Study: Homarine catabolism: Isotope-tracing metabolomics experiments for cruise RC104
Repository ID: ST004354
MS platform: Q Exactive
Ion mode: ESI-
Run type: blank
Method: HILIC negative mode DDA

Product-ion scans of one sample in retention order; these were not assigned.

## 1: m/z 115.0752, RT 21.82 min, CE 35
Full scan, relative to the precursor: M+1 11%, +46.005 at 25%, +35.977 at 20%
115.0753 100
89.0133 8
78.9986 4
74.9926 49
73.0395 35
71.0489 15
71.0125 6
65.0133 7
59.0126 7

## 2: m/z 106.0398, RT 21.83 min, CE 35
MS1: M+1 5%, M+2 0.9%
106.0400 100
79.0290 1
65.0133 15
64.0181 12

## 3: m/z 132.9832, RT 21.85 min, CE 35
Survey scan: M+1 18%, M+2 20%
132.9833 100
106.0398 3
93.0002 2
92.0242 1
91.0289 3
82.0399 1
74.9926 8
67.0290 1
65.0133 3

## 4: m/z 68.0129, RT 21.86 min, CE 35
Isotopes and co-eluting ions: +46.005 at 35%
68.0129 100
65.9973 3
50.0024 33

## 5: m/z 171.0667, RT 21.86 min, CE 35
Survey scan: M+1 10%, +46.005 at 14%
154.9588 24
154.9472 5
146.0715 4
146.0350 13
133.9841 3
132.9832 100
132.0556 18
131.0352 4
130.0400 3
119.0238 6
106.0399 5
105.0446 4
91.0289 6
90.9701 12
81.0445 4
74.9926 49
67.0289 3
65.9973 3
65.0133 10

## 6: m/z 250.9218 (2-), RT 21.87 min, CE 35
276.9426 86
268.9648 100
259.9120 10
250.9232 13
248.9655 14
238.4326 28
237.9316 55
237.9195 21
237.9042 36
232.9529 20
232.9368 19
228.9265 18
225.4429 42
224.9537 23
224.9420 41
224.9146 12
216.4374 19
215.9373 36
214.9258 22
202.9473 26
94.9919 12
74.9925 21

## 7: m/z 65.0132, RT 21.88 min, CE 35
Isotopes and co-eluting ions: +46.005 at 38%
65.0133 100
64.0054 2

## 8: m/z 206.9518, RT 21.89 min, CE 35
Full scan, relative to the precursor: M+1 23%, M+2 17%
206.9519 100
188.9414 1
132.9833 7
74.9926 1

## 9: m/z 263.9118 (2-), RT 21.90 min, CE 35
272.9177 19
272.4180 21
263.9117 39
260.4271 19
259.9275 48
259.4284 30
251.4229 39
250.9229 95
250.9083 51
250.4122 19
246.4389 18
238.4332 39
237.9325 83
237.9203 26
229.4275 19
228.9268 21
225.4426 28
224.9534 16
224.9424 100
215.9372 38
202.9477 33
74.9926 24

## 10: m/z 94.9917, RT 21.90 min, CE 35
94.9918 70
76.9688 100
68.0130 2

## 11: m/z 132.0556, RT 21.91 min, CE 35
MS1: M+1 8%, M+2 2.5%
132.0556 92
105.0446 33
105.0195 2
93.0002 3
91.0289 100
90.0336 2
90.0166 3
81.0446 20
77.0133 4
74.9926 11
67.0289 69
65.0133 14
64.0181 8
59.0126 2
58.0286 3
50.0024 2

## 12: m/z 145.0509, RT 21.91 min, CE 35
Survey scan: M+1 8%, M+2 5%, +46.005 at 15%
145.0510 45
129.8859 2
118.0803 3
118.0399 100
104.0243 5
92.0243 4
91.0291 3
90.0086 3
79.0102 2
77.0133 10
65.0133 8
64.0180 3

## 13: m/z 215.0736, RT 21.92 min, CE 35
215.0736 100
192.9716 1
192.9511 3
191.9750 1
188.9533 2
174.9405 5
159.0107 3
158.0074 2
149.1155 14
148.9610 21
147.1000 8
144.0080 4
143.9998 4
142.9964 4
139.0418 2
138.0384 3
132.9831 3
93.0527 4
92.0494 3
74.9926 3
66.9648 22
65.9570 12

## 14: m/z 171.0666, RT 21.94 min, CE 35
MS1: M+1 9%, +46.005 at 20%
171.0668 100
148.9611 5
144.0557 45
144.0196 5
130.0400 22
129.0448 9
127.1117 3
127.0755 6
122.0732 2
118.0398 5
117.0446 5
106.0398 8
105.0446 28
103.0287 3
95.0572 2
91.0289 4
89.0133 23
81.0445 7
76.0290 2
65.0133 41

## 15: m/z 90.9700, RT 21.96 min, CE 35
90.9701 100
84.9500 1
74.9896 9
65.0132 2
64.0180 2
54.9097 1
50.0024 11

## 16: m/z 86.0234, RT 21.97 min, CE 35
86.0235 100
68.0131 3
62.9745 2
57.9923 2

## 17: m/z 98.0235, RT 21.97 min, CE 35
98.0236 100
96.0359 2
80.0242 2
80.0130 2
70.0287 4
69.9675 2
66.0086 4

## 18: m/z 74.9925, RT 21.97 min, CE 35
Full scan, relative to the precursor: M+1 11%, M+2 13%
74.9926 100

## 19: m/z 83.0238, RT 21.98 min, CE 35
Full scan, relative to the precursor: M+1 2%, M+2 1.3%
83.0239 100
68.0004 1
65.9973 1
65.0133 2

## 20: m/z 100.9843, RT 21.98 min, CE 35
85.9117 12
74.9926 100
58.0286 74
56.9947 37

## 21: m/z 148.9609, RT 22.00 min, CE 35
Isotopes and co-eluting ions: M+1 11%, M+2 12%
148.9609 100
122.0348 2
121.0509 1
107.0238 1
106.0398 5
74.9926 59
65.9973 2
65.0133 1

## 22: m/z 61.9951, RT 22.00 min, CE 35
61.9952 55
61.9872 100
60.9919 1

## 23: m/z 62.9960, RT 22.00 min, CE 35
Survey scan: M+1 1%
62.9961 100

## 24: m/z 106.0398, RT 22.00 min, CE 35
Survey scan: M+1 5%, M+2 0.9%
106.0399 100
79.0289 1
65.0133 15
64.0181 12

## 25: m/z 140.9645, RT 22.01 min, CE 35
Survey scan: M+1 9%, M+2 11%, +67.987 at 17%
114.0086 3
99.0551 3
74.9925 100
63.9611 7

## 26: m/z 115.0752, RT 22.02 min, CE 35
115.0754 100
97.0156 4
93.0570 4
89.0133 8
82.8656 4
74.9926 48
73.0395 28
71.0490 16
60.9099 4
59.0126 7

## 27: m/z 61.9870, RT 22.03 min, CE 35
61.9952 50
61.9872 100
60.9919 1

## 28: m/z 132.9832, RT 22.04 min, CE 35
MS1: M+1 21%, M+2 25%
132.9833 100
106.0481 1
106.0399 3
105.0448 1
93.0002 3
92.0322 1
92.0242 1
91.0289 4
82.0398 1
74.9926 10
67.0289 1
65.9973 1
65.0133 4
64.0180 1

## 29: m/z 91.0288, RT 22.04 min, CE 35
91.0289 100
74.9896 18
65.0132 2
64.0181 4
59.9660 2
50.0024 19

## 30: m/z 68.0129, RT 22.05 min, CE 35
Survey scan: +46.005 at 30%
68.0130 100
65.9973 3
50.0024 38

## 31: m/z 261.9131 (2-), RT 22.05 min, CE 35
428.8863 11
359.8303 8
271.4192 25
270.9188 40
261.9131 91
258.4289 48
257.9290 100
249.4250 10
248.9236 28
244.9393 23
236.4333 8
235.9339 37
231.9491 24
224.9427 17
222.9435 9
222.0109 13
215.9373 21
138.1405 8
93.7151 7
75.3885 9
74.9927 33
60.9920 12

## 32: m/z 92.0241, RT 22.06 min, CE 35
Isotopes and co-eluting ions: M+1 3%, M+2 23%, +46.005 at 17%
92.0242 62
65.0133 100
64.0180 2
50.0024 8

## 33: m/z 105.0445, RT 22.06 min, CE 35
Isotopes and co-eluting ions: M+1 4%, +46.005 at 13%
105.0446 100
78.0338 2
65.0133 7
64.0180 29
52.9591 1

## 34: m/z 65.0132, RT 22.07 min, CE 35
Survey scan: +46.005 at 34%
65.0133 100
64.0055 2

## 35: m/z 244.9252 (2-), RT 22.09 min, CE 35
395.6209 14
388.8352 16
387.3406 16
380.9094 17
275.9249 35
254.4309 41
253.9307 25
244.9257 51
241.4405 22
240.9401 65
231.9342 26
231.4420 17
227.9509 49
221.7153 42
218.9452 25
209.9467 25
209.4476 29
166.8093 14
124.2511 15
118.5325 15
74.9926 100
69.6714 16

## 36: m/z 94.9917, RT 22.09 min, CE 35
94.9918 77
78.9176 2
76.9688 100
68.0129 3

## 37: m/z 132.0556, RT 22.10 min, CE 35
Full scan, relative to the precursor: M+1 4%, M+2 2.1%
132.0556 87
105.0446 32
92.9999 2
91.0289 100
90.0336 3
90.0166 5
81.0446 21
77.0132 3
74.9925 10
67.0289 68
65.0133 14
64.0181 6
50.0023 4

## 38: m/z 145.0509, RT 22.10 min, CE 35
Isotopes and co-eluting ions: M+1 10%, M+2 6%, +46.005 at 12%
145.0509 49
118.0399 100
105.0322 5
104.0240 3
92.0241 2
91.0289 3
90.0085 4
77.0133 11
65.0134 6
64.0181 4

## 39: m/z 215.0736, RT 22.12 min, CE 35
215.0737 100
192.9512 3
188.9537 2
188.0463 1
174.9403 6
172.0030 1
159.0112 2
158.0074 2
149.1155 13
148.9610 22
147.0999 9
144.0083 5
143.9996 5
142.9963 3
139.0420 2
138.0387 2
132.9830 3
93.0527 4
92.0494 3
74.9926 2
66.9648 22
65.9570 10

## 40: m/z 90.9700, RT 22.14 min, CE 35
90.9701 100
77.9574 1
76.1033 1
74.9895 10
72.8831 1
66.9594 1
65.0131 1
64.0180 1
59.9662 1
50.0024 9

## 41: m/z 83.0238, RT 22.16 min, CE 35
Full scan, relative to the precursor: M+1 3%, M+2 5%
83.0239 100
68.0004 1
65.9974 1
65.0133 2
56.0004 1

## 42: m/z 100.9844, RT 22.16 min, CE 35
80.9625 17
74.9925 100
69.0911 17
60.9918 54
58.0285 98
57.0334 30
56.9946 82
52.9277 18

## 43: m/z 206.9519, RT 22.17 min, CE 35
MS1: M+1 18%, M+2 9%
206.9519 100
188.9413 1
132.9833 7
74.9926 1

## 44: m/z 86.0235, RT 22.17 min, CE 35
86.0235 100
72.8456 3
72.2724 3
72.2618 3
68.1020 3
59.8993 3
52.8649 3
50.7552 2

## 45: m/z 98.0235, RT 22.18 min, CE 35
98.0235 100
80.0241 2
80.0129 2
71.0126 2
70.0285 3
66.0085 4

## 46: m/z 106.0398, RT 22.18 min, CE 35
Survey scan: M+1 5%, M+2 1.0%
106.0399 100
79.0290 1
65.0133 15
64.0181 10

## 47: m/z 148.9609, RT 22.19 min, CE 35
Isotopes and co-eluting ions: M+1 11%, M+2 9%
148.9609 100
122.0348 1
107.0238 1
106.0398 5
75.9934 1
74.9926 54
65.9973 2
65.0132 1

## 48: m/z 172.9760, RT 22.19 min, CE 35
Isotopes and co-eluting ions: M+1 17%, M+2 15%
172.9760 90
154.9588 26
154.9472 5
146.0714 4
146.0351 16
133.9842 3
132.9833 100
132.0556 17
131.0352 4
130.0400 3
119.0239 8
106.0398 6
105.0446 5
91.0289 9
90.9701 14
81.0446 4
74.9926 50
67.0290 4
65.9973 3
65.0133 11

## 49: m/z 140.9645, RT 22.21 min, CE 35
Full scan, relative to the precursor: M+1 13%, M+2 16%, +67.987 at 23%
114.0086 3
99.0552 3
74.9926 100
63.9612 6

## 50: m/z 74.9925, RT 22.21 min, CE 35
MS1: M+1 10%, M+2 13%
74.9926 100

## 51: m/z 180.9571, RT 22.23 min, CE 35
180.9572 2
158.9754 15
154.0399 4
140.9646 41
82.0398 5
74.9925 100

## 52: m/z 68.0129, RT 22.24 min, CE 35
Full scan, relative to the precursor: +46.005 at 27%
68.0129 100
65.9973 2
50.0024 41

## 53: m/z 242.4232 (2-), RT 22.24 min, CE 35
378.8570 23
251.9392 23
250.9395 24
242.4232 72
229.9439 19
229.9325 54
229.4333 87
228.9444 18
228.9328 78
219.4320 37
216.9426 53
216.4441 36
216.0885 20
215.9437 39
215.0935 21
215.0573 18
207.9486 21
106.0400 23
82.0399 19
76.9901 21
75.9934 18
74.9926 100

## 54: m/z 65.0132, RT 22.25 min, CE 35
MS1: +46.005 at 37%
65.0133 100
64.0055 3

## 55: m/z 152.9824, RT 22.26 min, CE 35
152.9826 100
150.9589 1
134.9720 2
134.9596 3
111.0552 3
111.0188 2
110.0236 1
94.9918 2
82.0397 1
82.0285 2
81.0445 2
79.8810 1
78.9577 3
78.9033 1
78.8775 1
74.9926 6
68.0130 2
67.0288 1
66.0085 2
65.9972 1
60.0879 1
58.0286 1

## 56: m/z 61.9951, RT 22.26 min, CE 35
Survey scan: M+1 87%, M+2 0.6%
61.9952 50
61.9872 100
60.9919 1

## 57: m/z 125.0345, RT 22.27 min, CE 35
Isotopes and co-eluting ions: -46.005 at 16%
125.0346 100
120.0969 12
83.0319 12
82.0398 21
82.0287 28
79.1078 13
77.9765 11
68.0131 17
67.0290 73
65.9973 35
60.0506 10
58.0287 13

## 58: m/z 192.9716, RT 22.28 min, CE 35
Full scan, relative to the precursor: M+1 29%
192.9716 100
190.9739 2
175.0614 1
166.0613 1
163.0609 1
152.9827 3
152.9535 1
151.0612 1
148.0509 1
136.0502 1
134.9807 1
134.0351 1
132.9831 1
124.0504 1
123.0551 1
110.0236 1
109.0396 1
94.9916 1
82.0397 2
74.9925 1
67.9369 1
65.0132 1

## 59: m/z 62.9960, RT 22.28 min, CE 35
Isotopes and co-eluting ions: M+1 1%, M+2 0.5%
62.9962 100

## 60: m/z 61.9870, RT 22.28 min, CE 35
61.9953 53
61.9872 100
60.9920 1
